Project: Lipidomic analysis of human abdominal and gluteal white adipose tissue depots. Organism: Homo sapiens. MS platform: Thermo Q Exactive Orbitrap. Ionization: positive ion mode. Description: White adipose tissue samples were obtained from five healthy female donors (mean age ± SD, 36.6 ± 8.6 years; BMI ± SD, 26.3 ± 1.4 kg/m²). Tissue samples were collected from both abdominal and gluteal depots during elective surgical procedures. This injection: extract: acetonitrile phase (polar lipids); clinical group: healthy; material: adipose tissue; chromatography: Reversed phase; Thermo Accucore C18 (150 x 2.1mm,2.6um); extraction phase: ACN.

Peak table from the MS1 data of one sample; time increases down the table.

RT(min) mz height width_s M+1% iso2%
18.28 255.1960 6.2e4 94 - -
18.32 778.6933 1.3e5 35 60 -
18.32 374.0637 5.8e4 16 - -
18.32 575.8484 5.0e4 16 - -
18.32 371.8854 4.9e4 21 - -
18.32 461.3654 4.5e4 27 - -
18.36 558.5108 6.9e4 147 - -
18.36 809.6648 6.5e4 24 - -
18.36 267.2324 5.8e4 27 - -
18.36 263.1647 5.6e4 35 - -
18.41 804.7096 7.8e4 24 - -
18.41 293.1739 6.2e4 163 - -
18.41 408.2309 5.7e4 19 - -
18.41 881.7634 5.5e4 40 - -
18.45 558.4376 6.7e4 126 - -
18.45 342.2643 5.7e4 16 - -
18.45 439.3162 5.3e4 21 - -
18.45 870.7434 5.2e4 16 - -
18.50 261.0929 6.6e4 136 - -
18.54 252.0507 5.9e4 101 - -
18.54 302.2332 5.6e4 27 - -
18.54 532.4403 5.3e4 51 - -
18.59 823.6802 6.4e5 19 60 15
18.59 771.6486 5.3e5 24 51 15
18.59 839.6534 1.2e5 16 51 -
18.59 879.7489 7.5e4 182 - -
18.59 922.7713 7.4e4 29 - -
18.59 500.3959 6.4e4 136 - -
18.63 795.7261 5.5e4 21 - -
18.68 269.1753 6.5e4 174 - -
18.68 328.2572 6.1e4 40 - -
18.68 507.8604 6.0e4 69 - -
18.68 585.5296 5.4e4 35 - -
18.72 797.6644 5.6e5 32 48 17
18.72 813.6389 8.4e4 24 - -
18.72 358.8545 6.6e4 106 - -
18.72 553.4610 5.5e4 45 - -
18.72 865.6689 5.4e4 21 - -
18.72 752.6414 5.2e4 19 - -
18.76 844.7406 4.3e5 32 54 -
18.76 740.6774 4.0e5 16 48 -
18.76 849.6959 3.2e5 35 58 18
18.76 745.6328 2.9e5 16 51 -
18.76 904.7980 1.0e5 16 - -
18.76 909.7536 8.0e4 21 - -
18.76 319.2251 6.7e4 72 - -
18.76 427.2461 6.0e4 32 - -
18.76 588.5529 6.0e4 53 - -
18.76 306.2431 5.5e4 66 - -
18.81 709.5167 6.2e4 35 - -
18.90 901.7271 3.5e5 21 64 -
18.90 917.7002 7.5e4 13 - -
18.90 340.9313 6.9e4 361 - -
18.90 483.9822 6.8e4 19 - -
18.90 879.8207 6.3e4 69 - -
18.90 532.3859 5.7e4 19 - -
18.90 415.1065 5.6e4 32 - -
18.94 896.7704 4.4e5 21 58 -
18.94 476.3309 6.1e4 48 - -
18.94 284.9939 5.7e4 40 - -
18.94 287.2418 5.4e4 40 - -
18.99 754.6926 1.7e5 37 63 -
18.99 615.4561 6.1e4 43 - -
18.99 328.2571 6.0e4 37 - -
19.03 549.4886 5.6e4 21 - -
19.03 342.2641 5.6e4 21 - -
19.03 541.4517 5.3e4 29 - -
19.03 359.2054 5.0e4 16 - -
19.03 846.2939 4.8e4 21 - -
19.07 870.7572 3.8e5 37 56 24
19.07 875.7118 3.2e5 16 54 -
19.07 341.2691 5.5e4 27 - -
19.07 372.1669 5.4e4 19 - -
19.07 263.1646 5.2e4 24 - -
19.12 837.7379 7.1e4 144 - -
19.12 315.1791 5.0e4 32 - -
19.16 1143.3712 3.6e5 13 96 73
19.16 1142.3704 2.8e5 11 - -
19.16 598.5064 4.9e4 32 - -
19.21 453.3989 5.9e4 85 - -
19.21 588.5528 4.9e4 11 - -
19.30 759.6486 1.4e5 37 - -
19.30 593.4432 7.8e4 24 - -
19.30 615.4570 6.1e4 21 - -
19.34 832.7401 1.1e5 37 54 -
19.34 558.5110 7.6e4 13 - -
19.34 881.7637 4.9e4 21 - -
19.38 780.7086 2.9e5 40 58 -
19.38 785.6645 2.3e5 37 55 -
19.38 374.0639 4.9e4 24 - -
19.43 806.7245 2.7e5 43 62 -
19.43 811.6808 2.2e5 40 52 -
19.43 922.7876 9.8e4 16 - -
19.43 371.3275 5.4e4 21 - -
19.52 837.6950 1.0e5 40 - -
19.52 927.7430 8.4e4 16 - -
19.52 281.2117 6.3e4 200 - -
19.52 475.3106 5.9e4 40 - -
19.52 325.2009 5.7e4 16 - -
19.52 295.2128 5.2e4 27 - -
19.56 464.8952 6.9e4 112 - -
19.56 561.1108 6.8e4 428 - -
19.56 319.2251 6.3e4 40 - -
19.56 578.3746 6.2e4 16 - -
19.56 637.4686 5.7e4 19 - -
19.56 752.6407 5.7e4 66 - -
19.61 841.6689 2.8e5 32 54 -
19.61 271.1900 6.3e4 53 - -
19.61 365.2781 5.6e4 37 - -
19.61 306.2431 5.3e4 13 - -
19.65 414.1836 6.4e4 35 - -
19.65 408.9193 6.3e4 69 - -
19.65 640.5888 5.4e4 19 - -
19.65 345.2642 5.0e4 29 - -
19.69 728.6612 1.1e5 11 - -
19.69 326.2330 7.7e4 725 - -
19.69 623.3048 5.6e4 37 - -
19.69 251.1642 5.5e4 74 - -
19.74 867.6844 4.6e5 16 56 -
19.74 919.7154 3.3e5 16 58 -
19.74 815.6539 2.1e5 16 60 -
19.74 683.6021 1.9e5 24 - -
19.74 926.8192 1.3e5 16 - -
19.74 721.5547 1.1e5 11 - -
19.74 908.7909 6.1e4 32 - -
19.74 476.3306 6.1e4 45 - -
19.74 263.1646 5.2e4 16 - -
19.78 328.2569 5.8e4 21 - -
19.78 383.3161 5.7e4 27 - -
19.78 272.2225 4.9e4 27 - -
19.83 360.1505 5.8e4 29 - -
19.87 893.7002 3.8e5 19 64 -
19.87 523.4734 6.4e4 16 - -
19.87 774.2751 5.7e4 16 - -
19.92 773.6642 6.0e5 16 48 14
19.92 549.4885 6.6e4 48 - -
19.92 415.1064 5.2e4 32 - -
19.96 514.8766 8.7e4 587 - -
19.96 459.3029 7.0e4 165 - -
19.96 837.7382 6.8e4 27 - -
20.00 816.5702 5.3e4 21 - -
20.05 475.3106 7.1e4 51 - -
20.05 429.8442 6.5e4 152 - -
20.05 490.3755 5.3e4 82 - -
20.05 619.3532 5.2e4 24 - -
20.09 855.8301 6.0e4 19 - -
20.09 319.2250 5.7e4 27 - -
20.14 886.7884 8.8e4 19 - -
20.14 575.8484 5.9e4 45 - -
20.18 615.4865 6.3e4 80 - -
20.23 295.2127 6.1e4 37 - -
20.23 400.8282 5.3e4 43 - -
20.23 414.1838 5.1e4 16 - -
20.27 860.7717 2.8e5 19 55 -
20.27 906.8269 6.1e4 90 - -
20.27 701.2564 5.0e4 24 - -
20.32 808.7400 4.7e5 43 - -
20.32 737.5559 3.8e5 16 55 -
20.32 813.6954 3.5e5 43 62 -
20.32 865.7267 2.1e5 19 54 -
20.32 732.6006 1.9e5 16 - -
20.32 585.5296 6.1e4 101 - -
20.32 371.3275 6.0e4 32 - -
20.32 687.2031 5.6e4 13 - -
20.36 924.8035 1.6e5 19 62 -
20.36 553.4609 6.3e4 51 - -
20.36 648.4634 6.0e4 35 - -
20.36 754.6193 5.8e4 24 - -
20.36 369.4292 5.8e4 53 - -
20.36 261.0928 5.7e4 29 - -
20.36 665.4624 5.3e4 19 - -
20.40 834.7559 3.5e5 40 61 -
20.40 839.7115 2.8e5 40 63 -
20.40 929.7587 1.5e5 27 63 -
20.40 839.7535 7.5e4 333 - -
20.40 341.2688 6.0e4 43 - -
20.40 342.2640 5.8e4 35 - -
20.40 427.2462 5.5e4 29 - -
20.49 782.7242 3.7e5 19 50 -
20.49 787.6789 3.4e5 16 50 -
20.49 417.3016 7.1e4 19 - -
20.49 372.1364 6.1e4 37 - -
20.49 261.0774 5.7e4 35 - -
20.54 809.7434 2.6e5 45 - -
20.58 335.2212 6.2e4 16 - -
20.63 425.1354 1.5e5 948 - -
20.63 558.4369 6.4e4 45 - -
20.67 928.8335 3.0e5 13 58 -
20.71 593.4429 7.4e4 53 - -
20.71 272.2225 5.3e4 64 - -
20.76 507.1390 9.0e4 743 - -
20.76 468.8157 6.7e4 35 - -
20.76 289.1782 5.9e4 29 - -
20.76 416.3545 5.9e4 48 - -
20.80 903.8173 3.9e5 24 44 -
20.80 926.8170 2.0e5 21 49 -
20.80 931.7735 1.2e5 19 81 -
20.80 549.4882 9.1e4 32 - -
20.80 894.8100 7.0e4 45 - -
20.80 251.1642 6.7e4 53 - -
